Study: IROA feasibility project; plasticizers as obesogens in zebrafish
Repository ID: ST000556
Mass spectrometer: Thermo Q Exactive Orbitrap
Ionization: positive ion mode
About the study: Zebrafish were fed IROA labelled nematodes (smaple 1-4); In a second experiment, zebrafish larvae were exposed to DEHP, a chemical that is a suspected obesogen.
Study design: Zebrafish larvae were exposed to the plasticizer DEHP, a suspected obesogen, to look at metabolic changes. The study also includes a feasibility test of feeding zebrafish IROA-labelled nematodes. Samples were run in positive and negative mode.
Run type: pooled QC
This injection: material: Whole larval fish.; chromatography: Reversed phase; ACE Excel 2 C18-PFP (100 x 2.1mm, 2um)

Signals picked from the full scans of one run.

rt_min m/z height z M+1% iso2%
9.23 255.057 1.6e5 - - -
9.24 83.085 1.3e6 1 7 -
9.24 111.080 3.0e5 - - -
9.24 81.070 2.9e5 - - -
9.24 93.070 2.5e5 - - -
9.24 198.148 2.3e5 - - -
9.24 118.065 1.8e5 - - -
9.24 399.185 3.9e5 1 36 -
9.24 528.280 3.9e5 2 45 -
9.24 157.056 2.7e5 - - -
9.24 217.090 2.2e5 - - -
9.24 98.984 2.0e5 - - -
9.24 269.052 1.6e5 - - -
9.25 180.033 2.0e5 - - -
9.25 327.104 1.6e5 - - -
9.25 228.598 1.3e6 - - -
9.25 173.080 1.5e5 - - -
9.25 175.573 7.7e5 2 17 -
9.25 147.071 3.9e5 - - -
9.25 167.106 2.8e5 - - -
9.25 166.568 2.3e5 - - -
9.25 141.072 1.3e5 - - -
9.26 134.546 1.0e6 - - -
9.26 144.054 4.6e5 - - -
9.26 268.085 6.0e5 - - -
9.26 221.059 1.6e5 - - -
9.27 352.165 1.9e5 1 20 -
9.27 230.138 4.7e5 1 12 -
9.27 177.091 2.8e5 1 12 -
9.27 201.096 2.2e5 2 17 -
9.27 89.507 1.7e5 - - -
9.28 148.070 3.8e5 - - -
9.28 159.578 3.8e5 2 15 -
9.28 121.101 3.0e5 1 10 -
9.29 156.042 1.8e5 - - -
9.30 147.062 1.3e6 - - -
9.30 137.096 6.0e5 1 10 -
9.30 190.143 2.6e5 1 12 -
9.30 147.564 2.0e5 - - -
9.30 126.549 1.4e5 - - -
9.30 135.554 6.5e5 - - -
9.30 127.112 2.3e5 1 9 -
9.30 89.507 1.7e5 - - -
9.31 279.121 2.4e5 1 15 -
9.31 274.165 1.7e5 1 15 -
9.31 183.066 1.5e5 1 10 -
9.31 298.177 1.4e5 1 18 -
9.31 253.119 1.3e6 1 11 -
9.31 275.102 7.9e5 1 11 -
9.31 149.059 1.7e5 - - -
9.34 223.093 1.6e5 1 13 -
9.35 183.078 4.4e5 1 7 -
9.35 89.507 1.9e5 - - -
9.35 157.086 4.6e5 1 11 -
9.35 283.151 1.9e5 1 14 -
9.36 170.575 2.9e5 2 20 -
9.36 156.559 2.3e5 2 14 -
9.36 237.109 1.2e6 1 12 -
9.36 197.117 9.2e5 1 13 -
9.36 168.067 5.4e5 2 20 -
9.36 179.106 3.8e5 1 12 -
9.36 260.185 2.9e5 1 13 -
9.36 151.112 2.1e5 1 11 -
9.36 130.966 1.7e5 - - -
9.36 185.023 1.6e5 - - -
9.36 182.985 1.6e5 - - -
9.36 246.169 1.5e5 - - -
9.37 208.154 7.8e5 1 9 -
9.37 82.537 4.8e5 - - -
9.37 73.065 2.3e5 - - -
9.37 319.128 2.1e5 1 16 -
9.37 156.067 1.4e5 2 16 -
9.37 131.106 5.9e5 1 8 18
9.37 158.961 4.5e5 - - -
9.37 171.993 3.3e5 - - -
9.37 236.185 2.8e5 1 11 -
9.37 84.960 1.6e5 - - -
9.37 145.035 1.3e5 - - -
9.38 113.059 2.9e5 - - -
9.38 206.081 1.5e5 1 16 -
9.38 97.991 1.5e5 - - -
9.40 91.024 1.6e5 - - -
9.41 91.027 9.3e5 - - -
9.41 70.012 8.2e5 - - -
9.41 92.522 3.7e5 - - -
9.41 99.513 2.3e5 - - -
9.41 185.116 1.9e5 1 11 -
9.41 251.125 1.7e5 1 14 -
9.41 229.143 1.4e5 - - -
9.42 98.512 1.2e6 - - -
9.42 271.153 1.3e5 1 11 -
9.42 82.022 2.0e5 - - -
9.42 243.156 1.8e5 - - -
9.43 173.117 1.1e6 1 11 -
9.43 147.062 9.8e5 - - -
9.43 195.099 9.2e5 1 9 -
9.43 137.096 5.3e5 1 11 -
9.43 135.554 4.2e5 - - -
9.43 147.564 1.5e5 - - -
9.45 267.120 2.8e5 1 13 -
9.45 278.211 1.8e5 1 20 -
9.46 143.997 4.2e5 - - -
9.46 223.133 3.4e5 1 14 -
9.46 199.987 2.1e5 - - -
9.46 89.507 2.1e5 - - -
9.47 245.114 1.7e5 1 15 -
9.48 216.159 2.0e5 1 12 -
9.48 198.149 1.5e5 - - -
9.49 239.125 2.5e5 1 13 -
9.50 347.220 1.7e5 1 27 -
9.50 365.231 1.6e5 1 23 -
9.50 243.158 1.3e5 - - -
9.51 141.091 2.5e5 1 8 -
9.51 173.117 2.2e5 1 13 -
9.51 89.507 1.8e5 - - -
9.53 245.137 9.3e5 1 13 -
9.53 162.560 2.1e5 2 20 -
9.54 227.128 5.4e5 1 15 -
9.54 267.120 3.7e5 1 15 -
9.54 223.133 3.4e5 1 14 -
9.55 249.109 2.2e5 1 14 -
9.55 254.106 1.8e5 - - -
9.55 159.578 1.1e6 2 16 -
9.55 148.070 9.0e5 - - -
9.55 121.101 6.1e5 1 9 -
9.55 111.117 1.7e5 1 9 -
9.55 89.507 1.7e5 - - -
9.55 221.059 1.7e5 1 9 -
9.55 127.047 1.5e5 - - -
9.56 194.048 1.7e5 - - -
9.56 138.554 1.4e5 - - -
9.56 194.081 1.4e5 1 14 -
9.57 405.200 7.5e5 1 24 3
9.59 215.127 1.9e5 1 12 -
9.60 89.507 1.8e5 - - -
9.60 243.122 1.4e5 - - -
9.61 218.211 9.0e5 1 13 -
9.61 265.104 2.3e5 1 16 -
9.61 260.149 1.7e5 1 12 -
9.62 305.123 2.1e5 1 18 -
9.62 89.507 1.8e5 - - -
9.63 185.117 3.5e5 1 12 -
9.63 245.137 4.1e5 1 12 -
9.63 203.127 2.6e5 1 11 -
9.63 295.151 1.4e5 1 19 -
9.64 109.101 1.2e6 1 10 -
9.64 173.117 6.9e5 1 11 -
9.64 147.062 6.9e5 - - -
9.64 94.045 6.6e5 - - -
9.64 195.099 5.9e5 1 10 -
9.64 137.096 2.7e5 1 10 -
9.64 135.554 2.3e5 - - -
9.65 242.131 3.3e5 1 16 35
9.66 464.190 5.9e5 1 24 5
9.67 101.528 1.8e5 - - -
9.68 155.578 4.0e5 - - -
9.68 161.081 1.3e6 1 9 -
9.68 292.212 1.3e6 1 19 3
9.68 79.018 8.3e5 - - -
9.68 278.196 5.6e5 1 16 -
9.68 115.075 4.9e5 1 7 -
9.68 171.553 2.7e5 2 17 -
9.68 174.569 1.5e5 - - -
9.68 331.105 1.4e5 - - -
9.68 113.036 1.4e5 - - -
9.68 211.133 6.3e5 1 14 -
9.68 152.059 2.3e5 - - -
9.68 341.091 1.4e5 - - -
9.69 537.261 7.8e5 1 35 6
9.69 531.247 5.6e5 1 26 8
9.69 326.127 3.7e5 - - -
9.69 97.065 2.0e5 - - -
9.69 108.536 1.6e5 - - -
9.69 559.246 1.3e5 1 26 -
9.69 285.111 4.9e5 - - -
9.69 88.023 4.5e5 - - -
9.70 223.133 2.7e5 1 19 -
9.70 291.118 3.1e5 - - -
9.70 143.106 5.1e5 1 9 -
9.71 125.096 7.0e5 1 8 -
9.71 84.064 3.2e5 - - -
9.71 161.065 3.1e5 2 16 -
9.71 295.150 1.6e5 - - -
9.71 189.112 8.5e5 1 9 -
9.71 255.157 2.1e5 - - -
9.72 111.541 4.3e5 - - -
9.72 233.175 2.3e5 1 17 -
9.72 235.094 1.4e5 1 10 -
9.72 100.033 4.2e5 - - -
9.72 264.158 1.4e5 1 13 -
9.73 242.174 5.4e5 1 16 -
9.73 153.091 2.7e5 - - -
9.73 357.126 1.5e5 1 25 -
9.73 308.182 2.4e5 1 20 -
9.73 100.029 1.5e5 - - -
9.74 146.060 6.0e5 - - -
9.74 155.090 1.6e5 - - -
9.75 89.507 1.8e5 - - -
9.75 147.062 2.1e5 - - -
9.76 177.091 7.4e5 1 12 -
